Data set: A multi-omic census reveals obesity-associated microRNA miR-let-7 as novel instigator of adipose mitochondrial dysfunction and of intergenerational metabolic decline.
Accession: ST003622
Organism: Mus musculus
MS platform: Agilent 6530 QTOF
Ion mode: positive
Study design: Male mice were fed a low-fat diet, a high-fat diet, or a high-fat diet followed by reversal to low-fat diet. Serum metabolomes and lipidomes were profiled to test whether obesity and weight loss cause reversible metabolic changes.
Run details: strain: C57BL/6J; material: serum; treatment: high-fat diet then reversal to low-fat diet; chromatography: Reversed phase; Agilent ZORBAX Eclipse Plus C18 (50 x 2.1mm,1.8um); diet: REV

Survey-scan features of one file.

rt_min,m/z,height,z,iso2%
2.70,327.192,1.5e3,-,-
2.70,117.057,1.1e3,-,-
2.70,199.084,9.5e2,-,-
2.71,142.057,1.2e3,-,-
2.71,183.988,1.1e3,-,-
2.71,147.073,9.6e2,-,-
2.71,159.068,1.3e3,-,-
2.71,201.006,8.2e2,-,-
2.71,191.081,6.9e2,-,-
2.72,290.161,3.0e3,-,-
2.72,154.968,1.6e3,-,-
2.72,277.025,1.1e3,-,-
2.72,133.057,1.1e3,-,-
2.72,140.963,7.2e2,-,-
2.72,224.125,7.1e2,-,-
2.72,221.092,2.7e3,-,-
2.72,193.098,1.2e3,-,-
2.72,148.077,1.0e3,-,-
2.72,257.965,8.5e2,-,-
2.73,84.960,1.3e3,-,-
2.73,115.056,2.0e3,-,-
2.73,162.082,1.9e3,-,-
2.73,98.984,1.7e3,-,-
2.73,181.989,7.8e2,-,-
2.74,102.090,1.1e3,-,-
2.74,224.130,7.5e2,-,-
2.74,102.126,7.0e2,-,-
2.75,223.987,1.0e3,-,-
2.76,416.122,2.2e3,-,-
2.76,351.181,1.4e3,-,-
2.77,142.961,1.3e3,-,-
2.77,139.964,1.2e3,-,-
2.77,117.056,9.9e2,-,-
2.77,204.082,9.5e2,-,-
2.78,127.041,7.9e2,-,-
2.79,144.061,9.3e2,-,-
2.79,130.043,8.2e2,-,-
2.80,195.994,1.4e3,-,-
2.80,142.059,8.1e2,-,-
2.80,257.972,7.5e2,-,-
2.81,198.000,9.0e2,-,-
2.81,68.994,8.4e2,-,-
2.82,149.989,9.6e2,-,-
2.82,181.986,1.1e3,-,-
2.82,184.985,1.0e3,-,-
2.82,186.076,9.0e2,-,-
2.83,148.095,1.5e3,-,-
2.83,146.074,7.0e2,-,-
2.83,103.037,1.1e3,-,-
2.84,61.037,1.1e3,-,-
2.85,156.043,1.1e3,-,-
2.85,130.967,1.0e3,-,-
2.85,340.158,9.9e2,-,-
2.86,152.031,8.1e2,-,-
2.87,42.035,9.4e2,-,-
2.87,159.969,9.0e2,-,-
2.87,207.984,8.7e2,-,-
2.88,184.988,8.8e2,-,-
2.89,110.011,1.6e3,-,-
2.89,257.968,8.9e2,-,-
2.89,159.966,8.8e2,-,-
2.89,181.990,7.7e2,-,-
2.89,147.075,7.5e2,-,-
2.90,130.008,3.4e3,-,-
2.90,136.054,1.2e3,-,-
2.90,101.079,1.1e3,-,-
2.90,142.058,8.1e2,-,-
2.90,223.105,7.5e2,-,-
2.90,249.121,1.0e3,-,-
2.90,184.984,1.0e3,-,-
2.90,174.957,8.5e2,-,-
2.91,121.138,3.6e3,-,-
2.91,115.041,2.8e3,-,-
2.91,227.996,2.2e3,1,-
2.91,87.044,2.0e3,-,-
2.91,119.091,7.0e2,-,-
2.91,183.985,6.9e2,-,-
2.92,223.988,1.3e3,-,-
2.92,96.961,9.3e2,-,-
2.92,185.042,7.7e2,-,-
2.92,140.961,7.5e2,-,-
2.92,186.075,1.1e3,-,-
2.92,113.963,8.7e2,-,-
2.92,144.061,7.7e2,-,-
2.93,161.080,2.7e3,-,-
2.93,943.984,1.2e3,-,-
2.94,99.044,1.6e3,-,-
2.95,84.962,1.0e3,-,-
2.95,142.054,8.4e2,-,-
2.96,121.140,3.7e3,-,-
2.96,224.128,1.3e3,-,-
2.96,101.077,1.1e3,-,-
2.97,181.986,9.9e2,-,-
2.98,257.970,8.6e2,-,-
2.98,245.152,7.8e2,-,-
2.99,124.087,1.3e3,-,-
2.99,167.013,1.8e3,-,-
2.99,159.001,1.3e3,-,-
2.99,109.076,9.5e2,-,-
2.99,959.966,8.1e2,-,-
3.00,419.315,9.7e2,-,-
3.00,418.190,8.6e2,-,-
3.00,279.135,1.8e3,-,-
3.00,84.959,1.2e3,-,-
3.00,159.970,9.2e2,-,-
3.01,145.047,1.9e3,-,-
3.01,142.960,1.1e3,-,-
3.01,144.059,8.1e2,-,-
3.01,156.967,7.3e2,-,-
3.02,924.005,1.5e3,-,-
3.02,184.988,9.2e2,-,-
3.02,140.964,9.2e2,-,-
3.02,181.989,8.9e2,-,-
3.03,133.052,7.3e2,-,-
3.03,156.046,1.7e3,-,-
3.04,136.050,2.0e3,-,-
3.04,195.993,1.2e3,-,-
3.04,184.985,1.0e3,-,-
3.05,178.121,1.3e3,-,-
3.05,959.955,8.7e2,-,-
3.06,212.001,1.1e3,-,-
3.06,140.961,7.1e2,-,-
3.06,228.043,7.0e2,-,-
3.07,183.986,1.2e3,-,-
3.08,110.014,1.4e3,-,-
3.08,149.988,7.5e2,-,-
3.08,224.127,1.1e3,-,-
3.08,139.966,1.1e3,-,-
3.09,145.050,1.5e3,-,-
3.09,195.996,1.2e3,-,-
3.09,131.930,1.1e3,-,-
3.09,82.025,7.6e2,-,-
3.09,108.961,7.2e2,-,-
3.09,203.056,1.1e3,-,-
3.09,193.929,7.7e2,-,-
3.10,136.049,1.5e3,-,-
3.10,180.987,8.6e2,-,-
3.11,257.966,9.8e2,-,-
3.11,167.011,1.5e3,-,-
3.12,183.988,1.1e3,-,-
3.12,419.317,7.9e2,-,-
3.12,143.959,7.2e2,-,-
3.12,124.084,8.6e2,-,-
3.13,97.969,3.2e3,-,-
3.13,154.967,1.5e3,-,-
3.13,151.035,1.1e3,-,-
3.14,323.073,1.0e3,-,-
3.14,181.985,8.2e2,-,-
3.15,179.990,3.2e3,-,-
3.15,245.151,8.6e2,-,-
3.16,130.966,1.1e3,-,-
3.16,340.161,9.6e2,-,-
3.17,180.990,1.3e3,-,-
3.17,171.992,8.6e2,-,-
3.18,184.984,1.0e3,-,-
3.19,42.034,1.3e3,-,-
3.19,184.987,9.9e2,-,-
3.19,159.002,1.4e3,-,-
3.19,42.036,9.7e2,-,-
3.19,152.026,9.4e2,-,-
3.19,185.041,7.3e2,-,-
3.20,234.030,1.1e3,-,-
3.20,197.996,8.3e2,-,-
3.21,140.962,9.2e2,-,-
3.21,146.075,8.9e2,-,-
3.22,61.008,2.6e3,-,-
3.22,159.967,1.4e3,-,-
3.22,959.964,1.1e3,-,-
3.22,149.987,7.5e2,-,-
3.23,142.961,1.6e3,-,-
3.24,154.969,1.6e3,-,-
3.24,146.071,1.0e3,-,-
3.25,195.994,1.2e3,-,-
3.25,145.049,2.0e3,-,-
3.26,223.992,1.6e3,-,-
3.26,136.052,2.1e3,-,-
3.26,140.963,8.7e2,-,-
3.27,139.964,1.4e3,-,-
3.27,121.140,3.7e3,-,-
3.27,248.131,2.2e3,-,-
3.28,655.169,3.4e3,1,-
3.28,224.127,2.0e3,1,-
3.28,328.091,1.2e3,-,-
3.28,193.929,7.4e2,-,-
3.28,269.112,7.2e2,-,-
3.30,116.976,1.4e3,-,-
3.30,170.083,1.2e3,-,-
3.30,69.034,9.3e2,-,-
3.30,99.045,8.1e2,-,-
3.31,61.039,9.8e2,-,-
3.31,166.049,8.9e2,-,-
3.31,72.937,7.8e2,-,-
3.31,113.962,7.7e2,-,-
3.32,180.991,1.1e3,-,-
3.32,152.022,8.0e2,-,-
3.32,96.962,8.0e2,-,-
3.33,172.957,1.3e3,-,-
3.33,183.990,9.7e2,-,-
3.33,159.967,9.3e2,-,-
3.33,154.969,1.4e3,-,-
3.33,90.507,1.2e3,-,-
3.33,116.070,9.0e2,-,-
3.34,167.013,1.9e3,-,-
3.34,130.044,1.2e3,-,-
3.34,207.985,1.2e3,-,-
3.34,102.127,8.3e2,-,-
3.34,89.008,7.3e2,-,-
3.35,158.962,3.7e3,-,-
3.35,320.097,3.5e3,1,-
3.35,245.148,1.5e3,-,-
3.35,90.509,1.5e3,-,-
3.35,298.115,1.1e3,-,-
3.35,181.987,1.1e3,-,-
3.35,195.996,9.1e2,-,-
3.35,177.106,8.6e2,-,-
3.35,433.154,7.5e2,-,-
3.36,336.070,1.7e3,-,-
3.36,192.066,2.1e3,-,-
3.36,142.054,7.9e2,-,-
3.37,371.194,1.2e3,-,-
3.37,200.998,7.4e2,-,-
3.38,104.106,6.9e2,-,-
3.38,257.969,9.1e2,-,-
3.39,103.039,1.2e3,-,-
3.40,146.078,1.7e3,-,-
3.40,151.035,1.1e3,-,-
3.41,158.964,3.3e3,-,-
3.41,367.150,4.0e3,1,-
3.41,158.961,3.2e3,-,-
3.41,143.959,8.1e2,-,-
3.42,223.990,1.4e3,1,-
3.43,139.964,1.1e3,-,-
3.43,159.969,1.2e3,-,-
3.43,186.076,9.5e2,-,-
3.43,102.130,8.9e2,-,-
3.44,194.117,2.6e3,-,-
3.44,68.994,1.0e3,-,-
3.44,124.086,1.0e3,-,-
3.44,195.991,1.0e3,-,-
3.44,127.039,9.2e2,-,-
3.44,217.105,8.4e2,-,-
3.44,419.320,7.7e2,-,-
3.44,197.999,9.6e2,-,-
3.44,89.007,9.5e2,-,-
3.44,173.078,9.2e2,-,-
3.44,59.060,7.3e2,-,-
3.45,257.973,8.3e2,-,-
3.45,177.103,7.8e2,-,-
3.46,156.044,2.3e3,-,-
3.46,136.050,2.4e3,-,-
3.46,60.045,1.8e3,-,-
3.46,42.035,1.7e3,-,-
3.46,159.003,1.3e3,-,-
3.46,130.047,8.8e2,-,-
3.46,152.031,8.3e2,-,-
3.47,183.987,9.1e2,-,-
3.47,180.990,7.9e2,-,-
3.47,392.169,9.6e2,-,-
3.49,378.136,1.6e3,-,-
3.49,250.039,1.5e3,-,-
3.49,594.126,1.2e3,-,-
3.49,550.162,2.6e3,-,-
3.49,385.085,2.5e3,-,-
3.49,204.043,1.4e3,-,-
3.49,79.055,1.3e3,-,-
3.49,369.113,1.3e3,1,-
3.49,520.198,1.0e3,1,-
3.49,265.815,7.9e2,-,-
3.50,266.012,3.3e3,1,-
3.50,210.050,2.5e3,-,-
3.50,572.144,1.4e3,-,-
3.50,534.193,1.4e3,-,-
3.50,148.076,1.1e3,-,-
3.51,190.107,8.5e2,-,-
3.51,598.139,7.9e2,-,-
3.52,321.059,1.1e3,-,-
3.53,127.041,7.6e2,-,-
3.54,924.015,1.2e3,-,-
3.54,250.094,2.9e3,-,-
3.54,305.087,1.7e3,-,-
3.54,183.985,6.9e2,-,-
3.55,136.051,2.0e3,-,-
3.55,224.129,1.2e3,-,-
3.55,207.985,9.6e2,-,-
3.55,203.050,7.1e2,-,-
3.56,156.040,1.4e3,-,-
3.56,195.994,1.2e3,-,-
3.56,144.062,7.8e2,-,-
3.56,149.988,7.3e2,-,-
3.57,379.051,3.3e3,-,-
3.57,418.695,2.2e3,-,-
3.57,425.683,2.1e3,-,-
3.57,128.069,2.0e3,-,-
3.57,170.988,8.2e2,-,-
3.58,834.395,4.0e3,1,-
3.58,433.670,3.9e3,2,-
3.58,417.702,2.6e3,2,-
3.58,487.735,1.7e3,-,-
3.58,436.089,1.3e3,-,-
3.58,866.334,9.9e2,-,-
3.58,419.314,9.5e2,-,-
3.58,197.038,8.9e2,-,-
3.58,225.054,7.3e2,-,-
3.58,373.035,3.2e3,-,-
3.58,343.082,2.2e3,-,-
3.58,71.050,2.0e3,-,-
3.58,117.055,2.0e3,-,-
3.58,241.028,2.0e3,-,-
3.58,155.008,1.1e3,-,-
3.58,81.034,8.6e2,-,-
3.58,856.379,8.1e2,-,-
3.58,190.045,7.5e2,-,-
3.59,432.136,2.0e3,-,-
3.59,99.044,1.2e3,-,-
3.59,393.136,9.3e2,-,-
3.59,265.080,3.7e3,-,-
3.60,370.161,2.0e3,2,-
3.60,237.088,2.0e3,-,-
3.60,310.131,1.5e3,-,-
3.60,130.965,7.8e2,-,-
3.60,355.079,1.7e3,-,-
3.61,355.075,1.9e3,-,-
3.61,190.107,1.2e3,-,-
3.61,212.092,8.7e2,-,-
3.62,318.154,4.2e3,-,-
3.62,116.071,2.3e3,-,-
3.62,198.000,8.4e2,-,-
3.62,245.101,7.7e2,-,-
3.62,176.091,1.6e3,-,-
3.62,276.007,1.0e3,-,-
3.62,200.997,8.5e2,-,-
3.63,345.989,1.2e3,-,-
3.63,185.039,1.0e3,-,-
3.63,139.965,8.9e2,-,-
3.63,103.047,1.2e3,-,-
3.64,195.998,8.7e2,-,-
3.64,276.181,2.8e3,-,-
3.64,61.038,1.0e3,-,-
3.65,158.962,3.0e3,-,-
3.65,221.093,2.1e3,-,-
3.65,173.078,2.0e3,-,-
3.65,151.096,8.8e2,-,-
3.65,186.076,8.3e2,-,-
3.65,127.046,7.8e2,-,-
3.65,131.929,7.7e2,-,-
3.65,160.074,7.2e2,-,-
3.65,159.968,1.2e3,-,-
3.65,151.034,9.4e2,-,-
3.66,334.181,1.1e3,-,-
3.66,247.057,1.1e3,-,-
3.66,183.059,9.8e2,-,-
3.67,219.133,2.4e3,-,-
3.67,262.165,1.7e3,-,-
3.67,224.125,1.2e3,-,-
3.67,291.096,1.2e3,-,-
3.67,172.959,9.8e2,-,-
3.67,324.060,8.7e2,-,-
3.67,365.197,1.9e3,-,-
3.67,130.968,8.1e2,-,-
3.67,394.133,7.8e2,-,-
3.68,318.153,3.9e3,-,-
3.68,407.104,2.5e3,-,-
3.68,226.125,1.3e3,-,-
3.68,124.087,1.1e3,-,-
3.68,83.060,9.9e2,-,-
3.68,156.042,1.6e3,-,-
3.68,275.080,1.1e3,-,-
3.68,183.989,7.7e2,-,-
3.69,195.994,1.2e3,-,-
3.69,130.046,9.9e2,-,-
3.69,333.101,8.1e2,-,-
3.69,223.991,1.1e3,-,-
3.69,159.971,8.5e2,-,-
3.69,209.101,7.4e2,-,-
3.70,145.048,1.7e3,-,-
3.70,81.938,1.6e3,-,-
3.70,144.063,7.0e2,-,-
3.70,113.963,6.9e2,-,-
3.70,272.110,3.0e3,-,-
3.70,182.080,2.2e3,-,-
3.70,196.124,9.8e2,-,-
3.71,382.074,1.4e3,-,-
3.71,109.075,8.6e2,-,-
3.71,229.068,8.2e2,-,-
3.71,246.144,8.0e2,-,-
3.71,123.062,7.4e2,-,-
3.71,202.072,7.3e2,-,-
3.72,308.035,2.0e3,-,-
3.72,68.994,1.2e3,-,-
3.72,172.957,1.0e3,-,-
3.72,179.125,9.2e2,-,-
3.72,224.129,1.1e3,-,-
3.72,159.001,9.4e2,-,-
3.73,106.086,2.9e3,-,-
3.73,460.194,1.6e3,-,-
3.73,436.197,1.4e3,-,-
3.73,230.140,1.3e3,-,-
3.73,181.988,6.9e2,-,-
3.73,154.968,1.4e3,-,-
3.73,120.080,1.3e3,-,-
